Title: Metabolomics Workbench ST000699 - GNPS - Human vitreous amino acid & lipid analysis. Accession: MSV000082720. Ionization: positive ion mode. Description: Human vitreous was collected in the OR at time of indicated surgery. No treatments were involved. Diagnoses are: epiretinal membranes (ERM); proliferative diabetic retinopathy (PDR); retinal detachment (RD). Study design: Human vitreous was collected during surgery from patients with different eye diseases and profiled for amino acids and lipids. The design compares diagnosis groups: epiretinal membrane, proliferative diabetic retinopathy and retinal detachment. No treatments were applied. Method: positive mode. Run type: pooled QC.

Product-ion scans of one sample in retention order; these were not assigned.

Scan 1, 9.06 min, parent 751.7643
751.7632:100 711.3922:1 710.3807:77 709.3826:6 694.3557:3 664.6604:9 652.6636:4 646.6490:22 634.6465:3 628.6309:2 433.3565:2 278.2799:3 102.1293:1 88.1130:33

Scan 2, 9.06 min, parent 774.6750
774.6726:100 772.1627:1 756.7318:4 715.4464:1 575.4976:1 184.0665:4 88.1130:26

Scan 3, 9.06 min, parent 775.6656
775.6585:100 715.4724:24 715.4487:13 715.4125:2 463.2188:5 445.2346:3 445.2071:6 429.3698:3 369.3511:1 184.0737:1 89.1149:3 88.1121:14 59.0714:1 59.0625:4

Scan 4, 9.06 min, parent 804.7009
787.6368:4 745.4760:12 744.4751:7 621.4503:8 601.5126:24 587.4651:4 575.5013:19 573.4943:14 547.4810:7 521.4521:6 493.4282:22 414.2693:95 413.2639:100 88.1141:12

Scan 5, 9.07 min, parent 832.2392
832.2386:100 815.2134:2 577.1226:3 503.1058:7 429.0864:7 415.0360:5 400.9839:1 355.0700:38 341.0170:5 299.0616:2 295.1013:1 281.0508:11 266.9981:1 221.0836:7

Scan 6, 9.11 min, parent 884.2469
884.2551:100 575.5078:11 493.3428:1 429.3676:2 69.0480:17

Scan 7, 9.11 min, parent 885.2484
885.2499:100 867.7183:9 835.7245:2 611.4564:7 587.4659:2 585.4494:4 575.4922:1 413.2749:3 184.0741:1 70.0501:1 69.0457:10

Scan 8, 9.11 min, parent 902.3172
902.3200:100 893.7487:5 893.7139:30 867.6980:9 842.4456:4 629.4852:5 605.4824:2 575.4848:1 340.2936:2 184.0731:2 88.1136:41 59.0615:1

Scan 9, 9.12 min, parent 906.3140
906.3113:100 429.0649:3 355.0654:18 90.1233:4 89.1152:3 88.1130:22

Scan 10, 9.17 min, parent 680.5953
663.4503:37 662.6783:3 645.5561:39 607.3921:9 551.3251:6 495.2653:7 439.2153:3 369.3515:100 368.1962:3 367.3355:15 365.3221:3 277.2242:3 277.2127:3 147.1158:4

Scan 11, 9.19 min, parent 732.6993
732.6990:100 697.5824:36 646.6503:6 371.3589:65 370.3548:91 370.1768:5 369.3499:48 368.3359:5 329.2486:4 328.2314:5 244.2135:3 184.0724:4 161.1292:4 88.1131:20

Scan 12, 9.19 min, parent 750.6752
733.6119:12 733.4952:12 709.4131:8 709.3740:95 602.5050:7 575.4937:11 551.4888:14 453.3855:14 369.3488:21 360.1790:4 343.1535:22 163.0741:10 88.1130:100 59.0637:24

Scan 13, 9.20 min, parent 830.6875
830.6858:100 812.7168:5 771.4934:6 688.5489:7 601.5266:11 599.5023:30 575.5065:10 573.4954:5 571.4679:17 531.3928:6 521.4548:40 519.4394:27 337.2796:5 88.1125:5

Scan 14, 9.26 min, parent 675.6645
675.6636:8 658.6392:6 642.8857:3 642.6710:6 642.4820:8 642.2851:12 642.1140:2 642.0683:6 641.9238:2 641.6928:6 640.6261:100 638.5739:5 360.3515:36 281.2839:3

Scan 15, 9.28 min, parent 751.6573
751.6475:100 733.6406:8 450.3634:4 383.1659:14 369.3428:8 365.1473:6 344.1648:2 88.1128:8 59.0720:4 59.0624:15

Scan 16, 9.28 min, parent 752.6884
752.6849:100 750.2826:2 391.2780:1 384.1633:2 361.2746:4 88.1130:35 88.0762:1 59.0632:1

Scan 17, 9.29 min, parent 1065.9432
1065.9429:18 1048.8582:1 675.6636:24 658.6362:4 640.6280:72 408.3094:4 392.2878:2 391.2842:100 360.3533:4 279.1595:7 261.1490:4 167.0340:3 149.0228:9 113.1332:1

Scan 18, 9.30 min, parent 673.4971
638.6162:100 371.3602:46 370.3556:91 369.3521:38 367.3327:4 358.3380:19 305.2545:4 303.2303:4 288.2812:5 287.2740:5 247.2356:5 217.1891:8 161.1343:7 135.1149:5

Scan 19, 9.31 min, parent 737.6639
720.6050:15 604.5396:18 576.5029:100 575.5041:22 548.4775:15 520.4424:48 519.4396:21 492.4111:19 464.3810:63 463.3777:37 440.3808:91 439.3799:53 438.3682:36 437.3617:24

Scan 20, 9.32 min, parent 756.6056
756.6075:100 714.5914:3 697.6059:2 697.0856:1 696.5854:38 659.5464:1 635.5458:1 416.3138:1 398.3000:1 397.2911:2 366.1460:1 360.3622:1 355.2536:5 337.2425:18

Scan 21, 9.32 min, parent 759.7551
759.7486:93 699.5865:18 698.6177:4 697.6020:14 696.6028:13 696.5814:11 536.4764:2 339.2401:10 338.2552:6 337.2455:15 185.0794:8 184.0731:56 102.1290:100 100.1129:4

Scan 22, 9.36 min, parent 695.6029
695.5964:24 678.4990:3 580.5344:100 579.5312:2 408.2611:1 407.2494:1 253.2475:1 59.0636:2

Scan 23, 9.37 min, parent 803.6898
803.6825:74 687.5661:2 597.4822:4 575.4995:2 413.2650:100 301.1411:1 59.0630:8

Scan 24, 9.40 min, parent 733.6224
733.6194:100 715.6312:10 715.6017:7 698.6012:24 698.5610:10 687.5990:10 687.5665:16 370.3509:60 369.3494:64 365.2182:7 340.2972:6 329.2517:11 88.1123:8 69.0466:17

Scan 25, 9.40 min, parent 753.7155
735.6441:9 712.3884:11 693.5759:7 687.5701:9 456.3948:11 369.3487:8 346.2775:6 89.1164:13 88.1140:100 88.0796:4 59.0609:4

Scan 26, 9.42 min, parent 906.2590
906.2568:100 889.2296:2 651.1472:1 577.1289:1 503.1068:2 489.0559:1 429.0893:25 415.0396:2 359.0292:1 355.0703:18 341.0192:6 295.1035:2 281.0506:5 221.0844:5

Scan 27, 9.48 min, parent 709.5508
709.5494:100 674.6520:1 674.5944:25 668.2360:2 370.3549:31 369.3504:24 368.3401:5 367.3351:3 341.2066:10 305.2529:1 259.2487:1 161.1321:1 147.1177:1 135.1180:1

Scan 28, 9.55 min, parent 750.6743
750.6726:100 748.2531:1 733.6051:1 715.6606:1 591.5409:1 577.5127:1 549.4869:9 521.4541:1 505.4313:1 493.4199:1 479.4099:2 477.3946:3 451.3758:2 88.1133:15

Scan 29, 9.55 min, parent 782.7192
782.7184:100 780.1586:4 780.0087:4 765.6118:8 747.6219:10 747.6087:1 723.4903:4 553.5197:3 551.5756:3 551.5056:29 523.4612:9 495.4463:2 184.0736:42 88.1129:27

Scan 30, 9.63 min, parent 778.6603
778.6655:100 761.6329:25 760.7488:8 743.6196:77 731.5907:6 725.6122:6 575.5025:6 519.4368:4 491.3417:11 479.3036:5 473.3320:13 467.4099:5 237.0395:6 221.0469:10
